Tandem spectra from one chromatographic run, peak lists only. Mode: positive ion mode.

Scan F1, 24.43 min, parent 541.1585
148.990 | 13%
150.034 | 10%
151.065 | 16%
167.070 | 13%
168.027 | 13%
169.034 | 15%
283.077 | 19%
284.026 | 14%
285.079 | 15%
299.076 | 14%
300.128 | 33%
301.005 | 91%
302.120 | 100%
303.059 | 54%
304.070 | 51%
348.996 | 12%
363.964 | 11%
417.988 | 19%
418.964 | 32%
420.015 | 54%
485.296 | 20%
508.001 | 26%

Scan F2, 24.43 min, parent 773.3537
81.038 | 5%
84.046 | 5%
86.107 | 7%
146.960 | 16%
184.041 | 68%
185.070 | 23%
221.132 | 8%
224.922 | 7%
225.247 | 4%
238.968 | 12%
299.006 | 4%
314.298 | 100%
490.088 | 12%
491.248 | 5%
537.549 | 5%
649.641 | 30%
756.288 | 19%
756.693 | 6%

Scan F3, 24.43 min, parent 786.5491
184.093 | 100%
185.027 | 49%
186.038 | 46%
187.036 | 11%

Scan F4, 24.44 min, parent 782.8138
183.961 | 33%
184.938 | 100%
186.138 | 11%

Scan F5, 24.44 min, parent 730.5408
86.080 | 4%
184.027 | 100%
185.060 | 24%
186.076 | 11%

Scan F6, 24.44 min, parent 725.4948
86.111 | 11%
146.893 | 8%
542.516 | 100%
666.500 | 71%

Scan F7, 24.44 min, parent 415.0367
72.960 | 39%
74.036 | 13%
91.063 | 36%
92.085 | 8%
119.134 | 15%
120.112 | 9%
345.062 | 30%
346.020 | 100%

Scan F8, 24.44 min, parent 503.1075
72.991 | 35%
91.094 | 27%
148.994 | 50%
150.082 | 18%
151.049 | 15%
166.982 | 42%
167.882 | 21%
169.036 | 14%
282.024 | 21%
283.140 | 18%
298.964 | 41%
299.994 | 81%
301.033 | 74%
302.062 | 100%
345.976 | 17%
347.125 | 30%
347.856 | 33%
361.071 | 16%
361.916 | 27%
416.041 | 14%
416.930 | 30%
418.075 | 86%

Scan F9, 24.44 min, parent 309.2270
54.947 | 9%
56.975 | 51%
58.945 | 100%
68.947 | 26%
71.005 | 15%
81.069 | 11%
83.049 | 10%
85.050 | 13%
95.128 | 17%
102.043 | 18%
110.935 | 11%
121.146 | 9%
125.070 | 16%
127.137 | 11%
162.098 | 12%
179.198 | 32%
184.193 | 9%
189.228 | 9%
226.065 | 15%
228.285 | 11%
253.995 | 9%
265.160 | 18%

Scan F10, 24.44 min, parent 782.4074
85.954 | 5%
88.086 | 42%
88.889 | 100%
100.888 | 6%
104.914 | 8%
107.021 | 16%
128.118 | 19%
185.955 | 5%
313.018 | 7%
478.367 | 23%
496.416 | 43%
526.366 | 20%
544.408 | 4%
599.631 | 9%

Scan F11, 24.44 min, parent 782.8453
87.030 | 56%
88.026 | 58%
88.945 | 100%
91.920 | 4%
96.041 | 18%
99.046 | 36%
99.950 | 55%
101.875 | 5%
105.113 | 13%
105.947 | 10%
107.016 | 15%
128.050 | 25%
185.888 | 7%
313.329 | 12%
478.380 | 22%
496.390 | 42%
526.370 | 18%
544.355 | 4%
599.570 | 5%

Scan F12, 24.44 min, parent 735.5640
86.056 | 6%
184.060 | 100%
185.057 | 36%
186.123 | 26%
735.570 | 7%

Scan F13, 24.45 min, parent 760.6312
184.069 | 100%
185.038 | 40%
186.085 | 29%
577.586 | 6%
578.635 | 40%
702.605 | 28%

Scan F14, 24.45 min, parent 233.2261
54.927 | 19%
56.894 | 28%
58.977 | 11%
66.987 | 16%
68.983 | 42%
70.986 | 8%
78.962 | 20%
81.089 | 75%
83.004 | 21%
93.076 | 64%
95.065 | 80%
97.081 | 10%
107.103 | 100%
109.054 | 31%
121.154 | 84%
123.102 | 14%
135.132 | 44%
149.052 | 76%
163.124 | 26%
177.133 | 31%
191.068 | 10%
215.133 | 9%

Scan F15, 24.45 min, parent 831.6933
147.089 | 36%
184.092 | 31%
185.067 | 4%
626.566 | 17%
647.544 | 15%
648.595 | 100%
772.545 | 22%

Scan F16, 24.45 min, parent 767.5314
86.066 | 5%
183.941 | 100%
185.005 | 12%
626.614 | 15%

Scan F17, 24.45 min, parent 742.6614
86.123 | 5%
184.107 | 100%
185.074 | 24%
186.068 | 23%
187.084 | 6%

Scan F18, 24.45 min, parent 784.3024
184.032 | 100%
185.866 | 54%

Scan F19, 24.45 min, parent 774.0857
104.902 | 16%
183.987 | 100%
228.173 | 23%
315.296 | 34%
383.721 | 26%
387.023 | 18%
388.730 | 67%
398.875 | 21%
424.735 | 27%
425.809 | 27%
467.779 | 55%
468.222 | 28%
503.252 | 26%
509.650 | 35%
514.150 | 21%
514.572 | 22%
540.838 | 16%
542.058 | 45%
578.085 | 19%
605.329 | 17%
621.485 | 18%
715.041 | 41%

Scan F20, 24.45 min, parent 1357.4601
104.051 | 17%
462.696 | 100%
490.571 | 16%
504.608 | 37%
504.945 | 20%
521.879 | 22%
530.804 | 19%
532.876 | 42%
545.793 | 45%
546.919 | 43%
562.927 | 19%
574.718 | 55%
588.909 | 49%
589.849 | 26%
590.921 | 23%
617.024 | 19%
619.784 | 21%
622.083 | 22%
632.819 | 18%
647.933 | 41%
648.782 | 16%
675.877 | 18%

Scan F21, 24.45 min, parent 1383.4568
183.987 | 55%
460.778 | 48%
461.735 | 92%
462.739 | 53%
488.700 | 48%
489.741 | 100%
503.883 | 88%
521.799 | 58%
548.962 | 46%
561.985 | 61%
573.716 | 89%
576.742 | 47%
588.856 | 56%
589.664 | 57%
599.523 | 54%
614.907 | 47%
616.905 | 47%
617.891 | 57%
620.086 | 54%
675.046 | 50%
691.119 | 81%
697.843 | 85%

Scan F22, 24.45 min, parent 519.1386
104.087 | 61%
183.994 | 100%
298.959 | 8%
300.039 | 9%
300.998 | 11%
301.985 | 8%
504.394 | 15%

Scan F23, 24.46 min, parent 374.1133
73.038 | 69%
74.056 | 32%
81.058 | 30%
91.083 | 100%
95.041 | 31%
161.094 | 38%
173.071 | 23%
175.087 | 21%
213.189 | 81%
241.172 | 22%
247.087 | 21%
284.864 | 26%
285.941 | 26%
286.988 | 30%
287.911 | 57%
288.234 | 28%
301.705 | 22%
302.823 | 28%
318.181 | 30%
357.166 | 38%
357.806 | 57%
358.250 | 48%

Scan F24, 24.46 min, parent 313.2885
56.964 | 4%
91.116 | 100%
149.002 | 49%

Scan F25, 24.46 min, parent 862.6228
71.935 | 4%
86.004 | 16%
104.086 | 9%
184.035 | 100%
185.023 | 9%
186.100 | 4%
200.126 | 6%
263.899 | 6%
264.247 | 69%
282.275 | 10%
489.011 | 5%
520.472 | 5%
556.705 | 5%
621.490 | 37%
678.535 | 4%
745.431 | 10%
804.475 | 11%
804.805 | 7%

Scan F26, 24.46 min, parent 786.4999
86.086 | 7%
184.098 | 100%
185.048 | 48%
186.058 | 47%
186.992 | 12%

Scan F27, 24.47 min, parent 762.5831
86.089 | 17%
146.924 | 8%
184.051 | 100%
185.026 | 48%
186.034 | 44%
187.052 | 15%
539.618 | 5%
577.498 | 5%
578.536 | 29%
579.612 | 92%
702.469 | 5%
703.601 | 68%

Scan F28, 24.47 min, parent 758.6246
183.908 | 100%
184.893 | 69%

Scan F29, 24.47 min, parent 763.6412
86.054 | 25%
95.104 | 4%
146.990 | 13%
184.036 | 100%
184.993 | 46%
186.009 | 47%
186.911 | 11%
188.051 | 5%
538.580 | 4%
544.309 | 5%
556.195 | 5%
559.337 | 6%
578.731 | 31%
579.255 | 10%
579.602 | 29%
580.634 | 78%
581.605 | 6%
703.560 | 13%
704.006 | 4%
704.615 | 72%
705.111 | 4%
745.399 | 4%

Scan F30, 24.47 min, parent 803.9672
86.086 | 14%
146.977 | 24%
184.079 | 18%
313.257 | 4%
599.549 | 9%
621.551 | 100%
745.532 | 20%

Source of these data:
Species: Homo sapiens
Instrument: Orbitrap Eclipse
Study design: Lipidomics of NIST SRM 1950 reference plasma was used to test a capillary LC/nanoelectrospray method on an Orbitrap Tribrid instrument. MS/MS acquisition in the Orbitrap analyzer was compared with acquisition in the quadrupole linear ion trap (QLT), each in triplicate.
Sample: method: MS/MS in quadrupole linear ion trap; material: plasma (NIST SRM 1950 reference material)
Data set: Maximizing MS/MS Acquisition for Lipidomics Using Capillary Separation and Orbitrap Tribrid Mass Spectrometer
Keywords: lipidomics, nanoLC, tribrid instrument
